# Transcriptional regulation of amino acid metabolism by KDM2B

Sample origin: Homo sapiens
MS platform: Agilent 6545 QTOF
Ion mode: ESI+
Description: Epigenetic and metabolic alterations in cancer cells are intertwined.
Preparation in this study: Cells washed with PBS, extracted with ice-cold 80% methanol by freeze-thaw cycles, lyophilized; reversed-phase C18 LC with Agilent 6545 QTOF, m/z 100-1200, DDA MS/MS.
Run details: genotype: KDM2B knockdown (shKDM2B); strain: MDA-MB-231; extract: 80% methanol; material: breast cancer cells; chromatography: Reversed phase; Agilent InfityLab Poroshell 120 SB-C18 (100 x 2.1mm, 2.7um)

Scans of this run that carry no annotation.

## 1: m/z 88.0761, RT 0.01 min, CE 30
<mz_array>88.0763 70.0662 72.9987 56.0503 68.0504 69.0707 72.0452 58.0659 60.0451</mz_array>
<intensity_array>1.00 0.26 0.02 0.01 0.01 0.01 0.01 0.01 0.01</intensity_array>

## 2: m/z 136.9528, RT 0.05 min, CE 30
<mz_array>91.0551 71.0738 74.9538 118.9424 106.9442</mz_array>
<intensity_array>1.00 0.38 0.29 0.27 0.26</intensity_array>

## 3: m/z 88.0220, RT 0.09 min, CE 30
<mz_array>70.0662 72.9987 56.0506 69.0707 60.0451</mz_array>
<intensity_array>1.00 0.08 0.03 0.03 0.02</intensity_array>

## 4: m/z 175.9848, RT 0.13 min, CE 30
<mz_array>88.0222 130.0326 114.9570 117.9800 115.9643 116.9718 131.0359 132.9672 89.0255 161.0084 161.9688 86.0068 143.9590 74.9384 90.0175 137.0629</mz_array>
<intensity_array>1.00 0.87 0.14 0.13 0.08 0.07 0.05 0.05 0.05 0.04 0.03 0.03 0.03 0.03 0.02 0.02</intensity_array>

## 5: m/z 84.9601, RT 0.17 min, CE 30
<mz_array>56.0503 84.9604 71.9524 56.9655 67.0552</mz_array>
<intensity_array>1.00 0.31 0.10 0.08 0.04</intensity_array>

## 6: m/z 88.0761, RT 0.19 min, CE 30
<mz_array>88.0762 70.0662 72.9986 69.0707 60.0451 68.0504 72.0452 56.0506 71.0135</mz_array>
<intensity_array>1.00 0.24 0.02 0.01 0.01 0.01 0.01 0.01 0.01</intensity_array>

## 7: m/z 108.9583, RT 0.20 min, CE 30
<mz_array>67.0552 80.0503 81.0340 72.0492</mz_array>
<intensity_array>1.00 0.99 0.56 0.35</intensity_array>

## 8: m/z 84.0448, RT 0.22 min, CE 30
<mz_array>84.0454 56.0503 55.0552</mz_array>
<intensity_array>1.00 0.20 0.02</intensity_array>

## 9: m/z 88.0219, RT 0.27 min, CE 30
<mz_array>70.0657 72.9989 69.0707 56.0502 58.0659 71.0135</mz_array>
<intensity_array>1.00 0.09 0.03 0.03 0.03 0.02</intensity_array>

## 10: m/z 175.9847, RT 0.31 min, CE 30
<mz_array>88.0222 130.0326 114.9570 117.9800 115.9645 116.9720 132.9669 131.0359 89.0257 161.0092 161.9714 95.0168 86.0069 143.9590 74.9384 133.9748 62.9908 77.0063</mz_array>
<intensity_array>1.00 0.90 0.17 0.14 0.09 0.07 0.06 0.06 0.04 0.04 0.04 0.03 0.03 0.02 0.02 0.02 0.02 0.02</intensity_array>

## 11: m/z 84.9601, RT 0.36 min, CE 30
<mz_array>56.0503 84.9604 56.9655 71.9525 67.0552 68.0254</mz_array>
<intensity_array>1.00 0.34 0.08 0.07 0.04 0.03</intensity_array>

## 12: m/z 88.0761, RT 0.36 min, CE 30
<mz_array>88.0762 70.0662 72.9987 56.0502 69.0707</mz_array>
<intensity_array>1.00 0.25 0.02 0.01 0.01</intensity_array>

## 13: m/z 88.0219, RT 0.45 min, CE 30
<mz_array>70.0662 72.9987 69.0707 56.0504 68.0504 60.0451 58.0659</mz_array>
<intensity_array>1.00 0.09 0.04 0.03 0.02 0.02 0.02</intensity_array>

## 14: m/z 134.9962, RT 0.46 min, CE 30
<mz_array>107.0491 91.0551 84.9605 95.0502 55.9354 104.9491 72.0516 90.9481 90.0183 72.9379 97.0083 79.0556 91.9408</mz_array>
<intensity_array>1.00 0.73 0.66 0.45 0.43 0.40 0.31 0.26 0.25 0.24 0.24 0.23 0.21</intensity_array>

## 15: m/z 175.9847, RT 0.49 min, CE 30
<mz_array>88.0222 130.0326 114.9570 117.9802 131.0360 115.9645 116.9717 132.9672 89.0256 161.0093 161.9693 86.0061 90.0175 95.0168</mz_array>
<intensity_array>1.00 0.83 0.13 0.12 0.06 0.06 0.05 0.04 0.04 0.03 0.03 0.02 0.02 0.02</intensity_array>

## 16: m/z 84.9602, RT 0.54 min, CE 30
<mz_array>56.0503 56.9655 71.9525 67.0552</mz_array>
<intensity_array>1.00 0.08 0.07 0.03</intensity_array>

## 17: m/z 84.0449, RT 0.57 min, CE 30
<mz_array>84.0454 56.0503 55.0551 69.8963 71.9525</mz_array>
<intensity_array>1.00 0.18 0.02 0.02 0.01</intensity_array>

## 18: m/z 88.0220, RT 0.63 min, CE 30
<mz_array>70.0662 72.9988 69.0707 56.0502 58.0659</mz_array>
<intensity_array>1.00 0.10 0.04 0.03 0.02</intensity_array>

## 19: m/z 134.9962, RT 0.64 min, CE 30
<mz_array>107.0502 84.9605 55.9354 91.0543 95.0502 90.0175 61.9540</mz_array>
<intensity_array>1.00 0.75 0.50 0.46 0.38 0.23 0.19</intensity_array>

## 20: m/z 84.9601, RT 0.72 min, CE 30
<mz_array>56.0503 71.9525 56.9655 67.0552</mz_array>
<intensity_array>1.00 0.09 0.08 0.06</intensity_array>

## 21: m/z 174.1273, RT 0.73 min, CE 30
<mz_array>88.0222 130.0326 174.1268 159.0130 113.9641 72.9379 160.0141 141.9587 90.9484 131.9738 130.9815 116.9660 161.0094 144.9966 98.9845 80.9455 156.9974 89.9398</mz_array>
<intensity_array>1.00 0.90 0.60 0.38 0.25 0.13 0.11 0.10 0.06 0.05 0.05 0.04 0.04 0.04 0.03 0.03 0.03 0.03</intensity_array>

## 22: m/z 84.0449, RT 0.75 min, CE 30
<mz_array>84.0454 56.0503 55.0551 71.9525 57.0345</mz_array>
<intensity_array>1.00 0.20 0.02 0.01 0.01</intensity_array>

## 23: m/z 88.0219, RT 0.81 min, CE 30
<mz_array>70.0662 72.9987 69.0708 56.0502 68.0504 58.0659</mz_array>
<intensity_array>1.00 0.10 0.05 0.03 0.03 0.02</intensity_array>

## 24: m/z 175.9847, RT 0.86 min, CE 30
<mz_array>88.0222 130.0325 114.9570 117.9800 115.9643 131.0360 116.9726 132.9666 89.0254 161.9710 161.0088 86.0069 62.9903 98.9845</mz_array>
<intensity_array>1.00 0.84 0.13 0.12 0.08 0.06 0.06 0.05 0.04 0.04 0.03 0.03 0.02 0.02</intensity_array>

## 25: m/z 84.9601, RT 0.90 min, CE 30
<mz_array>56.0503 84.9605 71.0738 57.0582 71.9525 70.0662 67.0552 55.0551</mz_array>
<intensity_array>1.00 0.30 0.17 0.11 0.07 0.05 0.03 0.03</intensity_array>

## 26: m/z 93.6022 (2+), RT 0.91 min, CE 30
<mz_array>71.0738 57.0582 112.1129 72.0817 58.0660 84.0812 85.0890 70.0662 71.5754 57.5598</mz_array>
<intensity_array>1.00 0.50 0.31 0.27 0.20 0.16 0.14 0.11 0.07 0.05</intensity_array>

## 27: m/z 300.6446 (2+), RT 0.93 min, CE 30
<mz_array>263.1461 176.0915 425.2001 407.1906 86.0607 74.0609 158.0814 98.0607 246.1203 426.2003 264.1491 110.0598 408.1927 221.1234 85.0288 140.0703 177.0961 70.0658</mz_array>
<intensity_array>1.00 0.60 0.54 0.41 0.37 0.24 0.14 0.11 0.11 0.10 0.08 0.08 0.07 0.07 0.05 0.05 0.04 0.04</intensity_array>

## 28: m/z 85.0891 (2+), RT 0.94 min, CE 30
<mz_array>71.0738 57.0583 56.0503 70.0657 112.1128 55.0552 58.0660 71.5755 57.5598 71.9525 72.0817 67.0552</mz_array>
<intensity_array>1.00 0.88 0.50 0.39 0.30 0.16 0.10 0.09 0.06 0.05 0.04 0.03</intensity_array>

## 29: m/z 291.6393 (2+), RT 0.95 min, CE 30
<mz_array>407.1903 263.1457 176.0913 86.0605 74.0608 408.1900 158.0813 256.1349 98.0605 246.1201 110.0608 390.1621 69.8799 365.1688 221.1229 264.1490 58.0659 140.0701</mz_array>
<intensity_array>1.00 0.63 0.49 0.36 0.24 0.15 0.14 0.14 0.13 0.13 0.10 0.10 0.08 0.08 0.07 0.05 0.05 0.04</intensity_array>

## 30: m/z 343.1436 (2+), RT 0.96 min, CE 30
<mz_array>263.1462 176.0915 86.0607 74.0609 510.1975 158.0814 291.1421 321.1487 98.0609 264.1490 466.2083 246.1205 110.0598 221.1235 85.0288 140.0701 511.2020 71.4160</mz_array>
<intensity_array>1.00 0.47 0.30 0.15 0.14 0.13 0.11 0.10 0.08 0.08 0.07 0.06 0.06 0.04 0.04 0.03 0.03 0.03</intensity_array>

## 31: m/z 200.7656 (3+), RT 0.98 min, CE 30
<mz_array>263.1460 176.0914 99.0443 246.1205 86.0608 158.0815 221.1233 74.0607 85.0289 264.1499 218.9847 101.0235 114.0551 132.0773 83.0137 204.0985 98.0607 110.0610</mz_array>
<intensity_array>1.00 0.56 0.29 0.25 0.22 0.15 0.13 0.13 0.12 0.11 0.10 0.10 0.10 0.09 0.08 0.07 0.06 0.06</intensity_array>

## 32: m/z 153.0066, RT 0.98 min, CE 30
<mz_array>84.9604 121.0162 120.0197 134.9951 102.9706 116.9859 88.9911 106.9639 153.0055 133.9995 102.0098 87.9937 106.0050 139.0272 70.9806 104.9489 111.0232 138.0311</mz_array>
<intensity_array>1.00 0.30 0.16 0.14 0.10 0.09 0.08 0.07 0.07 0.06 0.05 0.05 0.05 0.04 0.04 0.03 0.03 0.03</intensity_array>

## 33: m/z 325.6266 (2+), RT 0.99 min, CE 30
<mz_array>263.1458 371.1512 176.0915 74.0608 179.5867 186.0803 303.1277 98.0607 333.1506 173.0725 158.0814 407.1904 71.0789 182.0660 372.1571 185.0735 198.0605 140.0717</mz_array>
<intensity_array>1.00 0.57 0.51 0.43 0.31 0.28 0.23 0.21 0.20 0.16 0.15 0.14 0.13 0.12 0.12 0.12 0.12 0.11</intensity_array>

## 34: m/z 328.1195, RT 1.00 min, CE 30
<mz_array>214.1393 98.9846 215.1411 218.9835 174.9930 232.9280 300.9037</mz_array>
<intensity_array>1.00 0.22 0.10 0.03 0.03 0.03 0.03</intensity_array>

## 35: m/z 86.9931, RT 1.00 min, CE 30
<mz_array>86.9935 68.9831 70.0656 58.0659 72.0516</mz_array>
<intensity_array>1.00 0.96 0.17 0.04 0.02</intensity_array>

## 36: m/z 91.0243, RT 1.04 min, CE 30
<mz_array>73.0852 72.0817 72.9379 70.0662 58.9986 70.9988 89.0087 55.9354 77.0095 60.0456 83.1027</mz_array>
<intensity_array>1.00 0.92 0.13 0.07 0.06 0.06 0.06 0.05 0.04 0.04 0.04</intensity_array>

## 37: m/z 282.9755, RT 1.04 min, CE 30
<mz_array>214.1392 168.1463 215.1414 216.1376 95.0863 57.0705 90.9777 169.1496 232.9280 81.0707 214.9170</mz_array>
<intensity_array>1.00 0.47 0.30 0.06 0.04 0.02 0.02 0.02 0.02 0.02 0.02</intensity_array>

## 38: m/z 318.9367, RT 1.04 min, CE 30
<mz_array>90.9769 204.9583</mz_array>
<intensity_array>1.00 0.11</intensity_array>

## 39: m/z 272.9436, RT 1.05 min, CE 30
<mz_array>90.9777 204.9580</mz_array>
<intensity_array>1.00 0.04</intensity_array>

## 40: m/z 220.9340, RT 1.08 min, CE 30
<mz_array>90.9769</mz_array>
<intensity_array>1.00</intensity_array>

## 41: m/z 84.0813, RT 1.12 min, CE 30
<mz_array>84.0812 55.0552 56.0503 82.0657 71.9530</mz_array>
<intensity_array>1.00 0.05 0.03 0.01 0.01</intensity_array>

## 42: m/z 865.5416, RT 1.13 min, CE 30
<mz_array>80.9483 96.9222 82.9456 112.8962 478.7022 98.9191 302.8289 420.7437 480.6953 362.7834 360.7867 528.7589 114.8925 304.8258 502.7253 476.7016 586.7083 536.6596</mz_array>
<intensity_array>1.00 0.59 0.32 0.23 0.23 0.21 0.21 0.17 0.16 0.15 0.15 0.14 0.14 0.12 0.09 0.09 0.08 0.08</intensity_array>

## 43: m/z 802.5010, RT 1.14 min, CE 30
<mz_array>80.9483 96.9222 256.8209 82.9455 258.8190 112.8963 254.8220 98.9191 374.7386 198.8611 196.8652 372.7361 208.8910 302.8287 432.6901 314.7820 114.8940 206.8952</mz_array>
<intensity_array>1.00 0.83 0.49 0.38 0.32 0.32 0.23 0.22 0.16 0.16 0.14 0.13 0.12 0.12 0.12 0.12 0.11 0.10</intensity_array>

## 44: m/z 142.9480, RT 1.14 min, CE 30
<mz_array>124.9375 142.9470 82.9456 94.0752</mz_array>
<intensity_array>1.00 0.58 0.31 0.24</intensity_array>

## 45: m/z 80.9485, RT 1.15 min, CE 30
<mz_array>80.9483 57.0325</mz_array>
<intensity_array>1.00 0.01</intensity_array>

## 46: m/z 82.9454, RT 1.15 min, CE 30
<mz_array>82.9456 71.2885 78.9178 79.6968 65.5338 75.6972 77.8157 55.3821 55.7727</mz_array>
<intensity_array>1.00 0.02 0.01 0.01 0.01 0.01 0.01 0.01 0.01</intensity_array>

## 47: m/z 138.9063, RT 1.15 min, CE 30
<mz_array>80.9483 71.1614 111.4394 127.7100 102.1413 72.6440</mz_array>
<intensity_array>1.00 0.08 0.03 0.03 0.03 0.03</intensity_array>

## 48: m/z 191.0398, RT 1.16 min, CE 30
<mz_array>191.0407 173.0293 72.0819 62.9828 174.0135 134.0190 174.9974</mz_array>
<intensity_array>1.00 0.13 0.02 0.02 0.01 0.01 0.01</intensity_array>

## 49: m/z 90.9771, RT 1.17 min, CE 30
<mz_array>73.0846 72.0278 90.9769 51.3928 56.7452</mz_array>
<intensity_array>1.00 0.66 0.61 0.41 0.39</intensity_array>

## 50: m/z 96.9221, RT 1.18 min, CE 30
<mz_array>96.9221 71.2868</mz_array>
<intensity_array>1.00 0.06</intensity_array>

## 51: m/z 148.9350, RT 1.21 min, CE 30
<mz_array>84.0454 130.0495 102.0553 131.0540 85.0482 103.0590 132.0543 80.9490</mz_array>
<intensity_array>1.00 0.41 0.41 0.17 0.14 0.04 0.02 0.02</intensity_array>

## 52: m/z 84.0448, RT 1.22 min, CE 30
<mz_array>84.0454 56.0503 57.0341 53.0032</mz_array>
<intensity_array>1.00 0.35 0.01 0.01</intensity_array>

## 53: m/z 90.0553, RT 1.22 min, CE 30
<mz_array>72.0818 90.0555 61.0293 68.9277</mz_array>
<intensity_array>1.00 0.89 0.07 0.04</intensity_array>

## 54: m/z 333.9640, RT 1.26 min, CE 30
<mz_array>214.0055 164.9299 333.9653 315.9558 142.9486 215.0095 180.9043 186.9114</mz_array>
<intensity_array>1.00 0.66 0.05 0.05 0.05 0.03 0.03 0.02</intensity_array>

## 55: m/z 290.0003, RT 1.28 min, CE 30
<mz_array>192.0238 142.9487 169.9853 191.0408 174.0137 124.9375 174.9974 62.9828 193.0273 208.0601 164.0289 130.0494 225.0872</mz_array>
<intensity_array>1.00 0.68 0.23 0.17 0.11 0.05 0.05 0.05 0.03 0.02 0.02 0.02 0.02</intensity_array>

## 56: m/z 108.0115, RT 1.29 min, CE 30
<mz_array>80.0503 81.0340 74.9698</mz_array>
<intensity_array>1.00 0.76 0.22</intensity_array>

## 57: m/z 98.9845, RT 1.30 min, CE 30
<mz_array>98.9845 80.9746</mz_array>
<intensity_array>1.00 0.03</intensity_array>

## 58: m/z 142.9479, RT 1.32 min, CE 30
<mz_array>124.9378 71.3051 114.3934 89.1985 57.8066</mz_array>
<intensity_array>1.00 0.32 0.16 0.14 0.13</intensity_array>

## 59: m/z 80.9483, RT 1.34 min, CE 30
<mz_array>80.9483 79.0550 53.0394 65.9941 63.0007 55.9751 52.0507</mz_array>
<intensity_array>1.00 0.03 0.03 0.02 0.01 0.01 0.01</intensity_array>

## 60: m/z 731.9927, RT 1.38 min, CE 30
<mz_array>492.9402 266.8779 368.0115 696.0220 631.0323 380.9086 338.8993 449.9307 358.9295 470.9606 469.9540 164.9296 308.8911 541.9824 519.9993 674.0354 580.9965 562.0022</mz_array>
<intensity_array>1.00 0.45 0.38 0.38 0.33 0.23 0.23 0.20 0.19 0.18 0.18 0.16 0.15 0.14 0.12 0.11 0.10 0.10</intensity_array>

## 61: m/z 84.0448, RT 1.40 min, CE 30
<mz_array>84.0454 56.0503 57.0345 55.0551</mz_array>
<intensity_array>1.00 0.21 0.01 0.01</intensity_array>

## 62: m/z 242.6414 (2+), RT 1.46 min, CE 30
<mz_array>242.6421 88.0402 185.1284 134.0455 153.6126 369.2466 240.1697 351.2386 306.2160 84.0813 334.2139 234.1281 197.6434 116.0344 176.1225 185.6310 233.6375 370.2517</mz_array>
<intensity_array>1.00 0.96 0.72 0.57 0.52 0.46 0.41 0.38 0.37 0.30 0.25 0.24 0.21 0.17 0.16 0.15 0.14 0.09</intensity_array>

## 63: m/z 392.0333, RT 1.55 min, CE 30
<mz_array>124.9375 374.0228 290.0850 392.0327 142.9486 256.9807 217.0815 149.0229 180.0259</mz_array>
<intensity_array>1.00 0.25 0.20 0.19 0.07 0.06 0.03 0.02 0.02</intensity_array>

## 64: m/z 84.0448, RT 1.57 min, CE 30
<mz_array>84.0454 56.0503 57.0345 55.0551</mz_array>
<intensity_array>1.00 0.21 0.01 0.01</intensity_array>

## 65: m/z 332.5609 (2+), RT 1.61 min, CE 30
<mz_array>123.0557 136.0623 97.0291 348.0688 124.0588 428.0404 232.0833 137.0668</mz_array>
<intensity_array>1.00 0.78 0.14 0.10 0.05 0.05 0.05 0.03</intensity_array>

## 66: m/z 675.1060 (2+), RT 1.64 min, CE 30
<mz_array>136.0621 450.0199 428.0332 296.9525 250.0931 200.9329 232.0834 314.9622 368.0254 524.0610 348.0691 429.0436 451.0266 97.0288 216.9874 564.0545 546.0368 386.0292</mz_array>
<intensity_array>1.00 0.91 0.88 0.45 0.37 0.28 0.27 0.23 0.19 0.13 0.12 0.10 0.10 0.09 0.08 0.06 0.05 0.05</intensity_array>

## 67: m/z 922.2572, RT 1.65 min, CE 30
<mz_array>308.0891 179.0491 233.0592 162.0217 76.0223 309.0917 291.0661 180.0515 290.0805 245.0580 130.0493</mz_array>
<intensity_array>1.00 0.82 0.22 0.15 0.08 0.07 0.03 0.03 0.02 0.02 0.02</intensity_array>

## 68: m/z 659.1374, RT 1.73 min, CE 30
<mz_array>352.0573 223.0128 335.0271 353.0556 330.0747 136.0624 334.0462 301.0423</mz_array>
<intensity_array>1.00 0.24 0.12 0.07 0.06 0.06 0.06 0.05</intensity_array>

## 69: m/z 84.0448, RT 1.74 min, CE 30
<mz_array>84.0454 56.0502 55.0551 57.0345</mz_array>
<intensity_array>1.00 0.18 0.01 0.01</intensity_array>

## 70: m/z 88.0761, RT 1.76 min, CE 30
<mz_array>88.0762 70.0662 72.9988 69.0707 72.0452 56.0502 68.0504 71.0135</mz_array>
<intensity_array>1.00 0.24 0.02 0.01 0.01 0.01 0.01 0.01</intensity_array>

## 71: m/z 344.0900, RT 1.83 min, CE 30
<mz_array>344.0942 326.0793 269.0575 197.0387 298.0869 327.0811 280.0757 225.0708 241.0653 270.0652 70.0657 291.0531 86.0970</mz_array>
<intensity_array>1.00 0.21 0.08 0.01 0.01 0.01 0.01 0.01 0.01 0.01 0.01 0.01 0.01</intensity_array>

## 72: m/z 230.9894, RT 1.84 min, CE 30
<mz_array>188.9247 158.0267 141.0008 216.9212 166.0485 203.9106 214.0917 70.0657 185.9025 112.0759</mz_array>
<intensity_array>1.00 0.78 0.68 0.35 0.32 0.32 0.30 0.29 0.28 0.26</intensity_array>

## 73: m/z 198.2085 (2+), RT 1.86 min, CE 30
<mz_array>58.0660 140.1439 256.2752 74.0971 198.2086 282.2891 257.2782 141.1472 100.0760 143.1547 69.0707 84.0820 145.0497 85.0288 127.0392 161.6644 121.1011 95.0863</mz_array>
<intensity_array>1.00 0.96 0.78 0.23 0.17 0.17 0.12 0.10 0.07 0.07 0.06 0.05 0.05 0.05 0.04 0.04 0.04 0.04</intensity_array>

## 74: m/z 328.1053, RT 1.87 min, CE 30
<mz_array>244.0641 98.9845 210.0756 180.0646 228.0856 292.0877 166.0522 152.0338 226.0549 274.0746 149.0264 174.9930 182.0450 164.0714 245.0692 69.0342 162.0550 105.0379</mz_array>
<intensity_array>1.00 0.75 0.75 0.41 0.21 0.20 0.17 0.11 0.09 0.09 0.09 0.07 0.07 0.06 0.05 0.05 0.04 0.04</intensity_array>
